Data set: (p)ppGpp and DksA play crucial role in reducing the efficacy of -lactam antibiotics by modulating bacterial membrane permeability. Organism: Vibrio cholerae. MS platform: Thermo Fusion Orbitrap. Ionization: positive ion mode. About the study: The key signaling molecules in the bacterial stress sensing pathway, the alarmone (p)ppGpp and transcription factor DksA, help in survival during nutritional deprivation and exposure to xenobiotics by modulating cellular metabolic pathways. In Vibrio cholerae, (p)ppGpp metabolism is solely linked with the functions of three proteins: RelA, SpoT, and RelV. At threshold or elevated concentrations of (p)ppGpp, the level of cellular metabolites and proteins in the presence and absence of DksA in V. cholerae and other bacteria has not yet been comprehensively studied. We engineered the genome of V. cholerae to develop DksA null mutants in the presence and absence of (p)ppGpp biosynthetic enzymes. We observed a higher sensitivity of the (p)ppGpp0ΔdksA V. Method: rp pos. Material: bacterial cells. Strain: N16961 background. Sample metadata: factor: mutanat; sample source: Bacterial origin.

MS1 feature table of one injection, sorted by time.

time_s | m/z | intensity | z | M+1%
323 | 223.1330 | 4.8e3 | - | -
323 | 211.1330 | 4.2e3 | - | -
323 | 185.0798 | 4.1e3 | - | -
323 | 119.0704 | 3.9e3 | - | -
323 | 207.2108 | 3.9e3 | - | -
323 | 250.2014 | 3.5e3 | - | -
325 | 400.1982 | 5.3e3 | - | -
325 | 242.2196 | 4.0e3 | - | -
325 | 129.0660 | 4.0e3 | - | -
327 | 405.1246 | 1.1e4 | - | -
327 | 226.1591 | 6.7e3 | - | -
327 | 81.0530 | 5.0e3 | - | -
327 | 431.0860 | 4.7e3 | - | -
327 | 201.1850 | 4.2e3 | - | -
327 | 197.1154 | 4.0e3 | - | -
329 | 148.9758 | 2.5e4 | - | -
329 | 167.1066 | 1.6e4 | - | -
329 | 305.2687 | 8.7e3 | - | -
329 | 239.0891 | 4.0e3 | - | -
329 | 251.2370 | 3.8e3 | - | -
329 | 158.1258 | 3.6e3 | - | -
330 | 571.0604 | 1.0e4 | - | -
330 | 116.1071 | 5.1e3 | - | -
330 | 168.0080 | 4.9e3 | - | -
330 | 110.1047 | 4.6e3 | - | -
330 | 278.1832 | 4.2e3 | - | -
330 | 122.0894 | 4.2e3 | - | -
332 | 261.1309 | 3.2e4 | - | -
332 | 560.0694 | 2.2e4 | - | -
332 | 517.2618 | 1.7e4 | - | -
332 | 215.1642 | 1.3e4 | - | -
332 | 568.0518 | 1.1e4 | - | -
332 | 730.1666 | 9.7e3 | - | -
332 | 138.0548 | 5.1e3 | - | -
334 | 239.1490 | 2.5e4 | - | -
334 | 86.1047 | 4.0e3 | - | -
336 | 384.7723 | 5.7e3 | - | -
336 | 187.0965 | 5.2e3 | - | -
336 | 225.1480 | 5.0e3 | - | -
336 | 239.0762 | 4.5e3 | - | -
338 | 241.2047 | 7.1e3 | - | -
338 | 222.1489 | 5.5e3 | - | -
339 | 253.0254 | 2.6e4 | - | -
339 | 148.9758 | 2.1e4 | - | -
339 | 149.0809 | 6.0e3 | - | -
339 | 236.2091 | 5.0e3 | - | -
339 | 112.0758 | 4.5e3 | - | -
339 | 115.0388 | 4.4e3 | - | -
339 | 257.2112 | 4.3e3 | - | -
341 | 362.1923 | 3.2e4 | - | -
341 | 196.0039 | 2.1e4 | - | -
341 | 129.0544 | 5.5e3 | - | -
341 | 137.0296 | 4.3e3 | - | -
343 | 139.0754 | 2.0e4 | - | -
343 | 165.0910 | 1.6e4 | - | -
343 | 171.0628 | 1.5e4 | - | -
343 | 185.0807 | 1.2e4 | - | -
343 | 256.0929 | 8.2e3 | - | -
343 | 203.0162 | 8.2e3 | - | -
343 | 185.0057 | 4.2e3 | - | -
343 | 103.0391 | 3.8e3 | - | -
343 | 134.0380 | 3.3e3 | - | -
345 | 814.0624 | 1.0e4 | - | -
345 | 112.1203 | 9.4e3 | - | -
345 | 160.0969 | 4.3e3 | - | -
345 | 193.1223 | 3.3e3 | - | -
347 | 138.0549 | 7.1e3 | - | -
347 | 151.0753 | 6.3e3 | - | -
347 | 278.2328 | 4.7e3 | - | -
347 | 265.2163 | 4.4e3 | - | -
347 | 306.2428 | 4.3e3 | - | -
348 | 181.0711 | 7.3e3 | - | -
348 | 449.1212 | 5.7e3 | - | -
348 | 229.2163 | 5.0e3 | - | -
348 | 125.1326 | 4.6e3 | - | -
348 | 141.0547 | 4.1e3 | - | -
350 | 556.3217 | 2.1e4 | - | -
350 | 91.0391 | 1.0e4 | - | -
350 | 229.0683 | 7.7e3 | - | -
350 | 207.1592 | 4.9e3 | - | -
350 | 143.0816 | 4.4e3 | - | -
350 | 142.9495 | 4.1e3 | - | -
350 | 235.1905 | 4.0e3 | - | -
350 | 192.9444 | 3.9e3 | - | -
352 | 263.1390 | 2.6e4 | - | -
352 | 137.0596 | 5.0e3 | - | -
352 | 119.0704 | 4.6e3 | - | -
352 | 172.1414 | 4.6e3 | - | -
352 | 122.0894 | 2.9e3 | - | -
354 | 195.1227 | 7.3e3 | - | -
354 | 208.1778 | 6.7e3 | - | -
354 | 434.7803 | 6.6e3 | - | -
354 | 118.0500 | 5.4e3 | - | -
354 | 117.1024 | 4.9e3 | - | -
354 | 225.1477 | 4.8e3 | - | -
354 | 289.2374 | 3.8e3 | - | -
354 | 138.9895 | 3.7e3 | - | -
354 | 218.1832 | 3.5e3 | - | -
354 | 393.2976 | 3.4e3 | - | -
355 | 200.1726 | 2.8e4 | - | -
355 | 148.9758 | 2.5e4 | - | -
355 | 167.1067 | 1.4e4 | - | -
355 | 130.1591 | 1.4e4 | - | -
355 | 217.1071 | 9.4e3 | - | -
355 | 344.2082 | 6.4e3 | - | -
355 | 227.1643 | 4.5e3 | - | -
355 | 387.0963 | 3.8e3 | - | -
357 | 180.1019 | 2.2e4 | - | -
357 | 144.1101 | 5.7e3 | - | -
357 | 151.9746 | 5.4e3 | - | -
357 | 193.0288 | 5.2e3 | - | -
357 | 302.1445 | 4.9e3 | - | -
357 | 149.0962 | 4.8e3 | - | -
357 | 357.0669 | 4.3e3 | - | -
357 | 431.0861 | 4.1e3 | - | -
357 | 136.0757 | 3.7e3 | - | -
357 | 212.0529 | 3.5e3 | - | -
359 | 235.2462 | 5.1e3 | - | -
359 | 173.1537 | 5.1e3 | - | -
361 | 432.0259 | 5.6e3 | - | -
361 | 206.0669 | 5.1e3 | - | -
361 | 230.1388 | 4.3e3 | - | -
361 | 428.3818 | 3.8e3 | - | -
361 | 617.1979 | 3.4e3 | - | -
361 | 171.0652 | 3.3e3 | - | -
363 | 237.0793 | 3.2e4 | - | -
363 | 138.0550 | 1.9e4 | - | -
363 | 171.1015 | 7.1e3 | - | -
363 | 214.0897 | 6.7e3 | - | -
363 | 449.1222 | 6.4e3 | - | -
363 | 177.0071 | 6.2e3 | - | -
363 | 520.1393 | 4.7e3 | - | -
363 | 392.2877 | 4.4e3 | - | -
363 | 141.0659 | 4.2e3 | - | -
363 | 608.6696 | 4.1e3 | - | -
363 | 231.1955 | 3.6e3 | - | -
364 | 261.1445 | 3.2e4 | - | -
364 | 300.2013 | 2.7e4 | - | -
364 | 203.1642 | 6.2e3 | - | -
364 | 165.1638 | 4.7e3 | - | -
364 | 225.1098 | 4.5e3 | - | -
364 | 257.1360 | 4.1e3 | - | -
364 | 265.2164 | 3.4e3 | - | -
366 | 283.1752 | 2.6e4 | - | -
366 | 198.9849 | 2.4e4 | - | -
366 | 256.2635 | 1.2e4 | - | -
366 | 164.9795 | 4.6e3 | - | -
366 | 100.0394 | 3.4e3 | - | -
368 | 148.9758 | 2.3e4 | - | -
368 | 243.1340 | 1.6e4 | - | -
368 | 153.0069 | 5.2e3 | - | -
368 | 237.1853 | 4.7e3 | - | -
368 | 285.2789 | 4.7e3 | - | -
368 | 187.0714 | 4.5e3 | - | -
368 | 215.0663 | 4.3e3 | - | -
368 | 158.1257 | 3.7e3 | - | -
368 | 131.9615 | 2.8e3 | - | -
370 | 241.2162 | 2.2e4 | - | -
370 | 139.1482 | 8.9e3 | - | -
370 | 115.0388 | 5.4e3 | - | -
370 | 164.1363 | 4.3e3 | - | -
370 | 391.1089 | 3.9e3 | - | -
370 | 267.2319 | 3.8e3 | - | -
371 | 202.1801 | 2.0e4 | - | -
371 | 222.1125 | 4.6e3 | - | -
371 | 197.1173 | 4.3e3 | - | -
371 | 293.2881 | 3.9e3 | - | -
371 | 292.2201 | 3.8e3 | - | -
371 | 117.0547 | 3.6e3 | - | -
373 | 420.2289 | 8.6e3 | - | -
373 | 281.2476 | 5.9e3 | - | -
373 | 201.1122 | 5.6e3 | - | -
373 | 128.1071 | 4.7e3 | - | -
373 | 171.1744 | 4.2e3 | - | -
373 | 158.0812 | 4.0e3 | - | -
375 | 455.4072 | 1.0e4 | - | -
375 | 215.0890 | 7.1e3 | - | -
375 | 226.1591 | 5.5e3 | - | -
375 | 115.0379 | 5.1e3 | - | -
375 | 257.1359 | 5.0e3 | - | -
375 | 332.2797 | 4.8e3 | - | -
375 | 341.2664 | 4.4e3 | - | -
377 | 373.0379 | 1.9e4 | - | -
377 | 167.1066 | 1.6e4 | - | -
377 | 368.0825 | 9.3e3 | - | -
377 | 302.1721 | 8.1e3 | - | -
377 | 479.1434 | 7.8e3 | - | -
377 | 151.0754 | 6.4e3 | - | -
377 | 177.9925 | 4.6e3 | - | -
377 | 255.2683 | 4.4e3 | - | -
377 | 185.0057 | 4.1e3 | - | -
377 | 129.0659 | 4.1e3 | - | -
377 | 131.0017 | 4.0e3 | - | -
378 | 272.1857 | 1.1e4 | - | -
378 | 128.0707 | 7.3e3 | - | -
378 | 282.2792 | 5.7e3 | - | -
378 | 169.0472 | 5.2e3 | - | -
378 | 137.0595 | 4.0e3 | - | -
378 | 139.0503 | 4.0e3 | - | -
378 | 241.9540 | 3.7e3 | - | -
380 | 446.5520 | 1.7e4 | - | -
380 | 241.2049 | 7.6e3 | - | -
380 | 111.0554 | 4.0e3 | - | -
382 | 135.0233 | 9.1e3 | - | -
382 | 143.9969 | 4.8e3 | - | -
382 | 345.1951 | 4.6e3 | - | -
382 | 305.2517 | 4.4e3 | - | -
382 | 217.0319 | 4.1e3 | - | -
382 | 334.1887 | 4.0e3 | - | -
382 | 104.0707 | 3.9e3 | - | -
382 | 152.0165 | 3.7e3 | - | -
384 | 169.0859 | 9.1e3 | - | -
384 | 243.2320 | 5.0e3 | - | -
384 | 95.0605 | 4.3e3 | - | -
384 | 327.0082 | 4.1e3 | - | -
384 | 119.0704 | 3.7e3 | - | -
386 | 428.5405 | 1.6e4 | - | -
386 | 834.0911 | 1.5e4 | - | -
386 | 161.0961 | 5.9e3 | - | -
386 | 252.1887 | 4.2e3 | - | -
386 | 186.1570 | 3.7e3 | - | -
386 | 206.0668 | 3.4e3 | - | -
386 | 267.1957 | 3.3e3 | - | -
386 | 98.0602 | 3.2e3 | - | -
387 | 115.0755 | 2.8e4 | - | -
387 | 153.0339 | 2.3e4 | - | -
387 | 439.5625 | 1.3e4 | - | -
387 | 209.1536 | 9.7e3 | - | -
387 | 469.0991 | 6.7e3 | - | -
387 | 150.0059 | 6.3e3 | - | -
387 | 171.1015 | 6.2e3 | - | -
387 | 316.2232 | 5.5e3 | - | -
387 | 187.0713 | 4.5e3 | - | -
387 | 292.2200 | 4.1e3 | - | -
387 | 100.0394 | 3.6e3 | - | -
389 | 181.0288 | 1.9e4 | - | -
389 | 129.0545 | 6.2e3 | - | -
389 | 117.1024 | 4.4e3 | - | -
389 | 594.1581 | 4.3e3 | - | -
389 | 285.2789 | 4.2e3 | - | -
389 | 250.2013 | 4.1e3 | - | -
389 | 165.9255 | 3.6e3 | - | -
391 | 225.1824 | 1.2e4 | - | -
391 | 273.0946 | 1.1e4 | - | -
391 | 267.2320 | 5.5e3 | - | -
391 | 234.9462 | 4.8e3 | - | -
391 | 393.2977 | 4.1e3 | - | -
391 | 193.1223 | 3.8e3 | - | -
391 | 179.0682 | 3.4e3 | - | -
393 | 194.1176 | 2.4e4 | - | -
393 | 169.0859 | 1.5e4 | - | -
393 | 205.0859 | 1.4e4 | - | -
393 | 109.0761 | 9.6e3 | - | -
393 | 195.1226 | 6.2e3 | - | -
393 | 181.0020 | 6.0e3 | - | -
393 | 115.0391 | 5.6e3 | - | -
393 | 191.0679 | 5.5e3 | - | -
393 | 126.0551 | 4.8e3 | - | -
393 | 139.1393 | 4.5e3 | - | -
393 | 289.2375 | 4.4e3 | - | -
393 | 100.0840 | 4.1e3 | - | -
394 | 327.2014 | 2.5e4 | - | -
394 | 167.1067 | 1.8e4 | - | -
394 | 333.3000 | 1.2e4 | - | -
394 | 149.9975 | 8.6e3 | - | -
394 | 225.1851 | 7.1e3 | - | -
394 | 520.1392 | 5.7e3 | - | -
394 | 129.0539 | 5.2e3 | - | -
394 | 168.0080 | 4.8e3 | - | -
394 | 251.2370 | 4.7e3 | - | -
394 | 159.9823 | 4.2e3 | - | -
396 | 201.1122 | 4.6e3 | - | -
396 | 110.1047 | 4.6e3 | - | -
396 | 224.0670 | 4.4e3 | - | -
396 | 153.0067 | 4.3e3 | - | -
396 | 241.9540 | 3.7e3 | - | -
396 | 189.1121 | 3.6e3 | - | -
398 | 159.1380 | 5.0e3 | - | -
398 | 131.0704 | 4.9e3 | - | -
398 | 160.0969 | 4.7e3 | - | -
398 | 176.9845 | 3.4e3 | - | -
400 | 148.9758 | 2.4e4 | - | -
400 | 255.1721 | 8.7e3 | - | -
400 | 279.2724 | 5.3e3 | - | -
400 | 320.2877 | 4.1e3 | - | -
400 | 131.9614 | 3.8e3 | - | -
402 | 217.1799 | 2.5e4 | - | -
402 | 143.0703 | 1.6e4 | - | -
402 | 169.0860 | 1.1e4 | - | -
402 | 259.2268 | 7.3e3 | - | -
402 | 116.1071 | 6.9e3 | - | -
402 | 187.0965 | 6.6e3 | - | -
402 | 223.0953 | 5.3e3 | - | -
402 | 284.9286 | 5.0e3 | - | -
402 | 129.0544 | 4.4e3 | - | -
402 | 217.0319 | 4.0e3 | - | -
403 | 74.0602 | 1.5e4 | - | -
403 | 183.0628 | 9.5e3 | - | -
403 | 197.1173 | 4.7e3 | - | -
403 | 251.2007 | 4.6e3 | - | -
403 | 81.0172 | 4.4e3 | - | -
403 | 193.0287 | 3.2e3 | - | -
403 | 225.1101 | 3.1e3 | - | -
405 | 621.8418 | 2.8e4 | 2 | 79
405 | 521.8166 | 2.0e4 | - | -
405 | 201.1485 | 9.8e3 | - | -
405 | 137.0596 | 5.0e3 | - | -
407 | 565.3326 | 1.1e4 | - | -
407 | 191.1431 | 4.0e3 | - | -
407 | 118.0945 | 3.7e3 | - | -
409 | 171.0993 | 1.8e4 | - | -
409 | 161.0122 | 9.6e3 | - | -
409 | 288.2251 | 7.9e3 | - | -
409 | 167.0680 | 7.4e3 | - | -
409 | 165.0523 | 6.2e3 | - | -
409 | 151.0753 | 6.2e3 | - | -
409 | 209.0785 | 5.4e3 | - | -
409 | 179.1050 | 5.2e3 | - | -
409 | 229.2162 | 4.3e3 | - | -
409 | 98.0602 | 3.7e3 | - | -
410 | 392.2182 | 1.9e4 | - | -
410 | 181.0407 | 8.6e3 | - | -
410 | 173.0787 | 5.6e3 | - | -
410 | 345.1950 | 4.4e3 | - | -
410 | 141.0547 | 3.4e3 | - | -
412 | 241.2048 | 7.2e3 | - | -
412 | 215.0663 | 5.0e3 | - | -
412 | 299.1984 | 3.9e3 | - | -
412 | 152.0165 | 3.7e3 | - | -
412 | 278.2327 | 3.7e3 | - | -
414 | 346.1974 | 8.5e3 | - | -
414 | 237.1853 | 4.8e3 | - | -
414 | 786.1649 | 4.4e3 | - | -
414 | 218.1832 | 3.9e3 | - | -
414 | 129.0659 | 3.8e3 | - | -
414 | 142.0863 | 3.6e3 | - | -
416 | 125.0598 | 1.3e4 | - | -
416 | 328.2233 | 9.3e3 | - | -
416 | 217.1070 | 9.0e3 | - | -
416 | 243.1955 | 5.1e3 | - | -
416 | 257.1359 | 5.0e3 | - | -
416 | 277.9220 | 4.8e3 | - | -
416 | 134.0380 | 4.2e3 | - | -
416 | 153.0523 | 4.2e3 | - | -
416 | 213.1107 | 3.4e3 | - | -
416 | 273.2061 | 3.1e3 | - | -
417 | 359.2289 | 2.4e4 | - | -
417 | 135.0441 | 1.5e4 | - | -
417 | 394.2324 | 1.1e4 | - | -
417 | 173.0807 | 7.4e3 | - | -
417 | 203.1278 | 5.6e3 | - | -
417 | 194.1468 | 3.8e3 | - | -
417 | 122.0894 | 3.4e3 | - | -
419 | 393.2095 | 3.2e4 | - | -
419 | 477.1464 | 3.0e4 | 1 | 35
419 | 240.0964 | 2.0e4 | - | -
419 | 165.0911 | 1.6e4 | - | -
419 | 593.1579 | 9.9e3 | - | -
419 | 360.1953 | 6.1e3 | - | -
419 | 195.0628 | 5.1e3 | - | -
419 | 145.0860 | 5.1e3 | - | -
419 | 129.0544 | 5.0e3 | - | -
419 | 137.0767 | 4.4e3 | - | -
419 | 289.2375 | 3.8e3 | - | -
421 | 238.0790 | 6.4e3 | - | -
421 | 241.2043 | 5.9e3 | - | -
421 | 118.0500 | 5.6e3 | - | -
421 | 203.0591 | 5.2e3 | - | -
421 | 356.0695 | 4.7e3 | - | -
421 | 365.1057 | 3.7e3 | - | -
421 | 237.1460 | 3.7e3 | - | -
421 | 143.0816 | 3.4e3 | - | -
423 | 151.0751 | 6.7e3 | - | -
423 | 115.0380 | 6.0e3 | - | -
423 | 154.9557 | 5.3e3 | - | -
423 | 112.0758 | 5.3e3 | - | -
423 | 222.1125 | 4.5e3 | - | -
425 | 148.9758 | 2.2e4 | - | -
425 | 151.9745 | 6.5e3 | - | -
425 | 253.2527 | 5.9e3 | - | -
426 | 209.1148 | 1.8e4 | - | -
426 | 343.7046 | 1.7e4 | - | -
426 | 169.1223 | 1.5e4 | - | -
426 | 372.1060 | 1.0e4 | - | -
426 | 229.1799 | 6.5e3 | - | -
426 | 207.0992 | 4.7e3 | - | -
426 | 257.2112 | 4.5e3 | - | -
426 | 191.1794 | 4.5e3 | - | -
426 | 142.0350 | 3.7e3 | - | -
426 | 299.1984 | 3.3e3 | - | -
426 | 110.0601 | 3.2e3 | - | -
428 | 372.2188 | 1.0e4 | - | -
428 | 195.1227 | 5.8e3 | - | -
430 | 501.2528 | 1.4e4 | 3 | 87
432 | 127.0754 | 3.0e4 | - | -
432 | 413.2760 | 8.3e3 | - | -
432 | 280.0968 | 4.6e3 | - | -
433 | 382.1949 | 1.2e4 | - | -
433 | 158.0125 | 5.2e3 | - | -
433 | 164.1363 | 4.8e3 | - | -
